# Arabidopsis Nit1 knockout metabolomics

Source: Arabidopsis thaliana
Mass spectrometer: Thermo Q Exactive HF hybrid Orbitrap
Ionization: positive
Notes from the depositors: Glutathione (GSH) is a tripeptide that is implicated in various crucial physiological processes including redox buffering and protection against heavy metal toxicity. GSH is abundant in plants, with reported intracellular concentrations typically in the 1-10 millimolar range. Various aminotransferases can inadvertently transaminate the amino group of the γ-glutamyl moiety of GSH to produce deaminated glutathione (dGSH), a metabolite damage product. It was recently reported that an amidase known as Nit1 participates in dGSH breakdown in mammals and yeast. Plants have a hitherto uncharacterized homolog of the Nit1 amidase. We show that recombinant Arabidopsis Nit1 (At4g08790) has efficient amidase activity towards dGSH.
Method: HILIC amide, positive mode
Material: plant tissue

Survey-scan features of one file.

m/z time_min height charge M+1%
118.0654 12.56 1.3e6 - -
77.0389 12.56 8.2e5 - -
74.0601 12.57 4.3e5 - -
61.0399 12.59 1.8e6 - -
74.0965 12.62 1.9e6 - -
74.0602 12.62 5.4e5 - -
106.0500 12.62 4.9e5 - -
118.0864 12.63 2.7e6 - -
118.0653 12.65 1.9e6 - -
102.1279 12.65 6.7e5 - -
116.0707 12.65 5.3e5 - -
118.0864 12.66 2.7e6 - -
74.0965 12.66 2.1e6 - -
61.0399 12.66 1.7e6 - -
128.0707 12.66 4.4e5 - -
79.0213 12.67 6.0e5 - -
118.0653 12.71 1.9e6 - -
107.9670 12.71 9.1e5 - -
101.0792 12.71 5.0e5 - -
163.1330 12.72 2.6e6 - -
106.0500 12.73 4.3e5 - -
74.0965 12.73 1.9e6 - -
116.0707 12.73 5.2e5 - -
118.0864 12.75 2.6e6 - -
102.1279 12.75 7.6e5 - -
79.0213 12.75 5.1e5 - -
77.0390 12.77 6.8e5 1 8
84.0445 12.78 9.5e5 - -
118.0653 12.79 2.0e6 - -
107.9669 12.79 9.8e5 - -
61.0399 12.79 1.7e6 - -
74.0965 12.80 1.9e6 - -
84.0445 12.83 9.9e5 - -
74.0966 12.86 1.7e6 - -
146.1653 12.86 2.5e6 - -
107.9669 12.86 9.6e5 - -
116.0708 12.88 5.3e5 - -
130.0500 12.89 2.8e6 - -
101.0792 12.90 4.7e5 - -
118.0864 12.90 2.5e6 - -
61.0399 12.90 1.6e6 - -
74.0965 12.92 1.8e6 - -
77.0389 12.92 5.5e5 - -
118.0864 12.93 2.4e6 - -
118.0654 12.93 1.7e6 - -
74.0965 12.95 2.0e6 - -
101.0792 12.97 5.0e5 - -
102.1279 12.98 8.5e5 - -
106.0500 12.98 4.8e5 - -
90.0551 12.98 4.4e5 - -
84.0445 12.98 1.1e6 - -
233.1862 12.98 5.5e5 - -
116.0708 12.98 5.3e5 - -
92.0370 12.98 4.2e5 - -
118.0652 12.99 2.0e6 - -
74.0965 12.99 1.7e6 - -
61.0399 13.01 1.6e6 - -
77.0389 13.01 5.5e5 - -
214.0993 13.03 8.7e5 1 10
106.0500 13.04 4.6e5 - -
74.0965 13.05 1.5e6 - -
107.9669 13.05 1.0e6 - -
101.0792 13.05 4.7e5 - -
102.1278 13.06 7.4e5 - -
74.0966 13.07 1.4e6 - -
116.0707 13.07 5.1e5 - -
61.0399 13.09 1.6e6 - -
147.0765 13.09 9.2e5 - -
102.1279 13.09 7.4e5 - -
175.1192 13.09 4.9e5 1 10
107.9669 13.11 1.1e6 - -
102.1278 13.11 8.1e5 - -
146.1653 13.12 1.6e6 - -
84.0445 13.12 1.1e6 - -
116.0707 13.12 5.8e5 - -
102.0551 13.12 5.5e5 1 4
92.0370 13.12 5.3e5 - -
90.0551 13.12 4.7e5 - -
156.1133 13.12 4.2e5 1 13
79.0213 13.12 4.9e5 - -
106.0500 13.14 5.1e5 - -
118.0864 13.18 2.0e6 - -
106.0500 13.18 4.7e5 - -
60.0447 13.18 4.5e5 - -
101.0793 13.19 4.6e5 - -
84.0445 13.20 1.0e6 - -
214.1020 13.20 9.4e5 - -
61.0399 13.21 1.6e6 - -
130.0500 13.22 3.0e6 - -
74.0965 13.22 1.8e6 - -
106.0500 13.22 6.6e5 - -
118.0864 13.24 2.0e6 - -
102.1279 13.24 8.8e5 - -
116.0707 13.24 6.2e5 - -
92.0370 13.24 5.1e5 - -
123.9409 13.24 4.5e5 - -
118.0653 13.29 1.9e6 - -
77.0390 13.30 5.7e5 1 5
84.0445 13.31 9.3e5 - -
214.0803 13.32 7.0e5 - -
102.1279 13.35 8.3e5 - -
101.0792 13.35 5.0e5 - -
163.1330 13.36 2.6e6 - -
84.0445 13.37 9.9e5 - -
106.0500 13.37 4.5e5 - -
107.9669 13.39 9.8e5 - -
106.0500 13.41 4.9e5 - -
102.1279 13.42 8.6e5 - -
123.9409 13.43 5.5e5 - -
107.9671 13.43 9.0e5 - -
116.0707 13.43 5.3e5 - -
101.0792 13.43 4.7e5 - -
118.0864 13.44 1.6e6 - -
61.0399 13.44 1.4e6 - -
92.0370 13.44 6.4e5 - -
101.0792 13.48 4.9e5 - -
116.0707 13.49 4.5e5 - -
102.1279 13.49 8.5e5 - -
214.1018 13.49 7.4e5 1 9
77.0390 13.49 6.8e5 1 5
84.0445 13.51 8.3e5 - -
102.1279 13.51 7.8e5 - -
106.0500 13.51 4.7e5 - -
61.0399 13.53 1.4e6 - -
84.0445 13.53 9.2e5 - -
123.9409 13.53 5.3e5 - -
106.0500 13.53 4.6e5 - -
118.0863 13.55 1.5e6 - -
102.1279 13.55 8.6e5 1 9
74.0965 13.56 1.5e6 - -
101.0792 13.57 4.9e5 - -
106.0500 13.59 4.6e5 - -
130.0500 13.60 2.2e6 - -
102.1279 13.61 8.7e5 - -
61.0399 13.61 1.6e6 - -
74.0965 13.61 1.4e6 - -
118.0863 13.61 1.4e6 - -
92.0370 13.61 6.8e5 - -
123.9409 13.62 4.7e5 - -
118.0654 13.62 1.7e6 - -
74.0966 13.62 1.1e6 - -
77.0389 13.64 6.3e5 - -
92.0370 13.66 6.6e5 - -
107.9671 13.67 6.6e5 - -
118.0864 13.68 1.2e6 - -
106.0500 13.68 5.4e5 - -
101.0792 13.70 5.3e5 - -
83.0605 13.70 4.7e5 - -
61.0399 13.73 1.4e6 - -
74.0965 13.73 1.2e6 - -
84.0445 13.73 9.3e5 - -
116.0707 13.73 5.6e5 - -
214.0803 13.75 8.4e5 - -
118.0653 13.76 2.0e6 - -
118.0866 13.77 9.0e5 - -
107.9669 13.77 6.1e5 - -
92.0370 13.78 6.5e5 - -
118.0864 13.79 1.1e6 - -
102.1279 13.79 9.2e5 - -
61.0399 13.79 1.3e6 - -
84.0445 13.79 9.5e5 - -
116.0708 13.79 5.5e5 - -
83.0605 13.79 4.9e5 - -
106.0500 13.80 5.7e5 - -
163.1330 13.83 2.5e6 - -
214.1016 13.83 7.0e5 - -
73.0649 13.83 4.6e5 - -
92.0370 13.85 8.3e5 - -
74.0965 13.86 1.3e6 - -
130.1592 13.86 4.9e5 - -
84.0445 13.86 8.9e5 - -
102.1279 13.86 8.4e5 - -
77.0390 13.89 6.7e5 - -
61.0399 13.92 1.3e6 - -
74.0965 13.92 1.3e6 - -
102.1278 13.92 7.5e5 - -
214.1019 13.93 7.8e5 - -
92.0370 13.94 9.6e5 - -
102.1278 13.94 7.4e5 - -
106.0500 13.94 5.4e5 - -
74.0965 13.97 1.4e6 - -
84.0445 13.97 8.3e5 - -
102.1278 13.97 7.5e5 - -
83.0605 13.97 7.2e5 1 6
106.0500 13.97 5.8e5 - -
90.0551 13.97 4.8e5 - -
116.0707 13.98 5.9e5 - -
144.9823 13.98 8.1e5 1 5
102.1279 14.04 7.6e5 - -
74.0965 14.04 1.4e6 - -
61.0399 14.05 1.3e6 - -
84.0445 14.05 8.5e5 - -
869.8335 14.05 6.4e5 1 53
116.0708 14.05 5.9e5 1 7
106.0500 14.05 5.8e5 - -
79.0213 14.05 4.1e5 - -
88.0758 14.05 4.1e6 - -
74.0965 14.07 1.5e6 - -
83.0605 14.07 8.3e5 - -
60.0447 14.07 6.2e5 1 3
90.0551 14.07 4.8e5 - -
102.1279 14.08 7.7e5 - -
163.1330 14.08 2.4e6 - -
73.0649 14.08 7.2e5 - -
214.0993 14.09 7.5e5 - -
74.0965 14.12 1.5e6 - -
130.0500 14.12 2.5e6 - -
83.0605 14.12 8.1e5 - -
106.0500 14.12 5.1e5 - -
74.0966 14.13 1.2e6 - -
61.0399 14.14 1.0e6 - -
73.0649 14.14 8.2e5 1 5
92.0370 14.15 1.3e6 - -
106.0500 14.15 4.9e5 - -
114.0915 14.15 4.3e5 - -
88.0758 14.16 3.9e6 - -
118.0654 14.16 1.7e6 - -
61.0399 14.16 1.1e6 - -
83.0605 14.16 6.9e5 - -
102.1279 14.16 6.5e5 - -
84.0809 14.18 4.3e5 - -
102.1279 14.20 7.3e5 - -
83.0605 14.21 8.4e5 - -
106.0500 14.21 5.3e5 - -
101.0795 14.22 4.7e5 - -
73.0649 14.24 7.9e5 - -
118.0654 14.26 1.7e6 - -
92.0370 14.26 1.1e6 - -
84.0445 14.26 7.2e5 - -
60.0447 14.26 6.5e5 - -
101.0792 14.26 6.3e5 - -
106.0500 14.26 5.5e5 - -
74.0966 14.27 1.6e6 - -
144.9823 14.31 1.1e6 - -
102.1279 14.31 6.6e5 - -
139.9148 14.31 6.4e5 - -
106.0500 14.31 5.5e5 1 3
116.0707 14.31 5.4e5 - -
61.0399 14.31 1.1e6 - -
84.0445 14.31 6.8e5 - -
83.0605 14.31 5.1e5 - -
74.0966 14.33 1.6e6 - -
118.0654 14.34 1.7e6 - -
106.0500 14.35 5.8e5 - -
102.1279 14.36 6.3e5 - -
74.0965 14.38 1.8e6 - -
106.0500 14.40 6.6e5 - -
90.0551 14.40 4.6e5 - -
61.0399 14.40 9.9e5 - -
214.0993 14.41 6.3e5 - -
102.1278 14.44 5.6e5 - -
114.0915 14.44 5.5e5 - -
74.0965 14.44 1.7e6 - -
90.0551 14.45 4.6e5 - -
116.0707 14.46 6.4e5 - -
130.0500 14.47 1.8e6 - -
106.0500 14.47 6.2e5 - -
74.0965 14.47 1.7e6 - -
61.0399 14.47 9.5e5 - -
102.1279 14.51 5.3e5 - -
92.0370 14.51 9.4e5 - -
106.0500 14.51 6.5e5 1 4
90.0551 14.51 4.3e5 - -
61.0399 14.52 9.4e5 - -
74.0966 14.53 1.4e6 - -
214.1008 14.55 6.9e5 - -
106.0500 14.56 6.3e5 - -
92.0370 14.57 7.0e5 - -
144.9823 14.57 1.0e6 - -
114.0915 14.57 6.4e5 - -
214.0803 14.59 4.5e5 - -
101.0794 14.60 5.4e5 - -
116.0708 14.61 6.2e5 - -
106.0500 14.61 6.2e5 - -
84.0445 14.61 5.8e5 - -
90.0551 14.61 4.7e5 - -
84.0445 14.64 5.6e5 1 5
106.0500 14.66 6.0e5 1 3
61.0399 14.68 8.4e5 - -
92.0370 14.68 9.4e5 - -
106.0500 14.68 6.1e5 - -
90.0551 14.70 4.3e5 - -
106.0500 14.71 6.0e5 - -
101.0792 14.71 6.3e5 - -
74.0965 14.74 1.1e6 - -
61.0399 14.74 9.1e5 - -
114.0915 14.74 5.6e5 - -
84.0445 14.74 5.5e5 - -
102.1279 14.76 4.9e5 - -
116.0707 14.78 5.4e5 - -
106.0500 14.78 6.8e5 - -
84.0445 14.79 6.2e5 - -
90.0551 14.79 4.6e5 - -
130.0500 14.81 1.7e6 - -
92.0370 14.81 1.1e6 1 6
106.0500 14.81 5.2e5 - -
88.0758 14.82 4.0e6 - -
61.0399 14.82 9.0e5 - -
88.0758 14.87 4.0e6 - -
74.0965 14.87 8.2e5 - -
106.0500 14.88 5.9e5 - -
118.0654 14.89 1.4e6 - -
92.0370 14.89 7.2e5 - -
114.0915 14.89 5.6e5 1 12
106.0500 14.91 6.5e5 - -
144.9823 14.93 1.2e6 - -
74.0965 14.95 9.1e5 - -
61.0399 14.95 8.6e5 - -
116.0707 14.97 6.4e5 - -
